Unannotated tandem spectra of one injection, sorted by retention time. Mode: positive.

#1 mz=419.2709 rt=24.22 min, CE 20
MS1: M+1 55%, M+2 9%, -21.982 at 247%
strong (>30%): 419.272 303.140
medium (5-30%): 66.056 78.948 96.052 98.942 171.083 173.845 242.115 247.137 282.128 317.161 387.129

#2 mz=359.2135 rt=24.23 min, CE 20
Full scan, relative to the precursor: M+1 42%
strong (>30%): 57.069 301.069 188.880 222.875
medium (5-30%): 222.836 54.943 91.101 193.831 239.291 249.880 256.130 268.053 303.118 336.198

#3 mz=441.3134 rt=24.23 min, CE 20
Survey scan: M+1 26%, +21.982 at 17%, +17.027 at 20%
strong (>30%): 45.033 271.149
medium (5-30%): 186.876 165.089 117.069 135.079 181.825 61.040 346.986 219.174 247.201 193.119 306.930 322.216
weak (<5%): 106.903 169.115 236.107 354.735 355.123 413.951 438.130

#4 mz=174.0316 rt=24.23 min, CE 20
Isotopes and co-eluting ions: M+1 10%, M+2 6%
strong (>30%): 87.031 104.069 138.999 145.189 167.940

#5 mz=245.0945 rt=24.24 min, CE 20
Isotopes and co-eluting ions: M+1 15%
strong (>30%): 55.981 145.030 43.041
medium (5-30%): 169.999 204.854

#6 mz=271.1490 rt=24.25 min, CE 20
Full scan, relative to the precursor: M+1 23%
strong (>30%): 191.042 86.057 57.070 186.950 150.932 56.934 239.763 212.995
medium (5-30%): 254.244 163.810 185.057 220.217 228.751

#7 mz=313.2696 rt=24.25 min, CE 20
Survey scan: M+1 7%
strong (>30%): 194.106 57.070 111.079
medium (5-30%): 54.041 72.987 166.980 276.267

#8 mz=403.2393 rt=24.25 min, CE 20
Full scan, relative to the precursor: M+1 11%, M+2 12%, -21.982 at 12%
strong (>30%): 403.244
medium (5-30%): 283.915 277.106 173.820 290.155 307.363 312.751 314.736 373.928

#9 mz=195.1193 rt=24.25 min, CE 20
strong (>30%): 45.033
medium (5-30%): 58.995 59.086 86.915

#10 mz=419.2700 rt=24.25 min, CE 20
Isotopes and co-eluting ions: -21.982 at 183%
strong (>30%): 419.267 300.943 83.022 280.905
medium (5-30%): 64.930 177.168 200.182 200.985 248.733 250.307 290.056 295.080 306.807 318.725 332.789 408.107 415.250

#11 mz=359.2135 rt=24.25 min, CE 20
strong (>30%): 359.217 148.061 245.958 141.978
medium (5-30%): 198.832 316.940 88.082 102.104 161.933 171.073 213.859 241.738 246.261 264.748 328.388

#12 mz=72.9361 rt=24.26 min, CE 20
strong (>30%): 55.933
medium (5-30%): 43.280 51.773

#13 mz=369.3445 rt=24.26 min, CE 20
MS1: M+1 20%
strong (>30%): 227.126 61.037 57.069 61.044 121.062 161.130 187.145 42.999
medium (5-30%): 253.107 100.943 150.880 179.982 205.129 221.250 274.160 315.350 325.864 327.656 329.135

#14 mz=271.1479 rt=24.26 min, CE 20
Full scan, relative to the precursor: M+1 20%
strong (>30%): 53.037 57.068 132.904 90.900
medium (5-30%): 89.941 144.898 171.904

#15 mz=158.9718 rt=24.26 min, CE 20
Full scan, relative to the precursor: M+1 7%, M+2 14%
strong (>30%): 56.942 70.957 71.952 59.049
medium (5-30%): 55.935 116.935 61.943 87.114 143.076

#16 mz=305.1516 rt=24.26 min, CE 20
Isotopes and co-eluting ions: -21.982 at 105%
strong (>30%): 45.036 43.054 305.152 44.015 184.942
medium (5-30%): 229.767 104.947 187.993 205.196 297.762 300.028

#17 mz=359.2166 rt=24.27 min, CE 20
strong (>30%): 341.295 193.122 359.214 149.059 89.895
medium (5-30%): 89.057 47.026 49.908 58.954 178.946 184.169 293.131

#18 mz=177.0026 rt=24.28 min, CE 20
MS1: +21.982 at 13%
strong (>30%): 43.360 68.555 78.570 85.523 92.335 98.849 121.571 154.404 169.786

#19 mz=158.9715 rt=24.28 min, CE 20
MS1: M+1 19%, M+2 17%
strong (>30%): 56.942
medium (5-30%): 57.941 114.984 44.005 77.024 116.981 154.920

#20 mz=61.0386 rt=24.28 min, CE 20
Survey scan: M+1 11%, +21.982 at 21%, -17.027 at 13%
strong (>30%): 44.595 47.149 48.167 52.398 56.935

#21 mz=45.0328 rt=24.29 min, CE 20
strong (>30%): 42.307

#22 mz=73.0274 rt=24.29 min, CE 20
strong (>30%): 55.934 56.935
medium (5-30%): 48.863 62.931

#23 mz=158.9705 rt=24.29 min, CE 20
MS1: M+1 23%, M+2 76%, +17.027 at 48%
strong (>30%): 56.942 53.938 55.942 55.053 55.934
medium (5-30%): 142.032 148.971

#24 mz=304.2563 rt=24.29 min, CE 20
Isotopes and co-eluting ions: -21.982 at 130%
strong (>30%): 187.921 164.981 209.057 206.999
medium (5-30%): 49.955 263.196 279.983

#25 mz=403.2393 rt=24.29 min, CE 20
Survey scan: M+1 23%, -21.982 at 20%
strong (>30%): 403.239 227.880 201.048
medium (5-30%): 124.995 44.937 155.988 163.810 172.088 183.214 285.029 299.125 300.878 322.829

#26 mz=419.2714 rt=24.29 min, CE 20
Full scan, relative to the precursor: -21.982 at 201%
strong (>30%): 419.269
medium (5-30%): 160.936 347.953 325.974
weak (<5%): 42.989 180.041 293.686 326.943 373.806 374.335 414.754

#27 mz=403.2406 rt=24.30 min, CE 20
strong (>30%): 403.237 260.064 339.880 180.991 295.969
medium (5-30%): 44.937 83.887 93.993 126.105 157.995 186.136 240.918 282.176 303.906

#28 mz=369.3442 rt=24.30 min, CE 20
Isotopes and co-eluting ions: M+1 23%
strong (>30%): 227.122 165.087 43.055 209.116 45.031 61.039
medium (5-30%): 329.322 249.865 210.002 233.857 227.152 268.300 329.682

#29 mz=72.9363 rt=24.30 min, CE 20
strong (>30%): 58.952 63.719 68.220

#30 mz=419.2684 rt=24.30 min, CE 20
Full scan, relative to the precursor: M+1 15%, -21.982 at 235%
strong (>30%): 419.271
medium (5-30%): 117.121 129.860 157.001 174.803 227.970 270.094 317.780 378.020 415.865

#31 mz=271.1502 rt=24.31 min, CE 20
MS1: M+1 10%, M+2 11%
strong (>30%): 115.053 109.924 254.246
medium (5-30%): 151.897 170.928 40.968 59.933 115.067 139.890 207.798 253.836 260.059 260.125 268.032

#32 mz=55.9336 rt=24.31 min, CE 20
strong (>30%): 55.934
medium (5-30%): 51.018

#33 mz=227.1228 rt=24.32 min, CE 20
strong (>30%): 184.049 41.038 183.091
medium (5-30%): 73.889 138.170

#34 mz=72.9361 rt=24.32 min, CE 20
strong (>30%): 55.932 45.948 61.926 64.081

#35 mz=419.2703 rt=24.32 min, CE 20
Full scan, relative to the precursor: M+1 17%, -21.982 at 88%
strong (>30%): 419.268
medium (5-30%): 52.903 169.856 188.080 301.871 318.299 324.107 366.434 391.657

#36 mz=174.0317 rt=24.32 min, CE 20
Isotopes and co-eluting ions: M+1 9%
strong (>30%): 55.934
medium (5-30%): 41.428 41.712 44.422 61.159 74.466 79.573 80.455 87.693 92.967 142.433

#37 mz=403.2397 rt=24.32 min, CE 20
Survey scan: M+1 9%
strong (>30%): 403.240 289.938
medium (5-30%): 343.911 60.059 85.015 94.971 104.856 122.911 210.914 217.900 266.819 279.174 283.990 298.294 355.316 385.986

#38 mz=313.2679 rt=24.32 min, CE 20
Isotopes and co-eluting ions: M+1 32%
strong (>30%): 75.026 220.993 83.019
medium (5-30%): 44.025 49.952 87.914 102.061 155.969 176.092 222.200 233.761 248.035 275.301 308.709

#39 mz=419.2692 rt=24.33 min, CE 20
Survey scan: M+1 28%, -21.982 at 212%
strong (>30%): 419.271
medium (5-30%): 301.915
weak (<5%): 117.121 134.868 149.879 160.162 170.838 176.186 177.993 266.170

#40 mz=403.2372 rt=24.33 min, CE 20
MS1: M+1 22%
strong (>30%): 403.239
medium (5-30%): 182.897 216.904 342.126 353.003 362.899 382.314 389.136

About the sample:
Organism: Homo sapiens
MS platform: Bruker TIMS tof MS
Material: urine
Extract: FASP filtrate
Sample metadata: chromatography: Reversed phase; Bruker Intensity Solo 1.8 C18-2 (2.1 × 100 mm 1.8 μm 90 Å); factor: Metabolite peak Area; sample source: Urine
Data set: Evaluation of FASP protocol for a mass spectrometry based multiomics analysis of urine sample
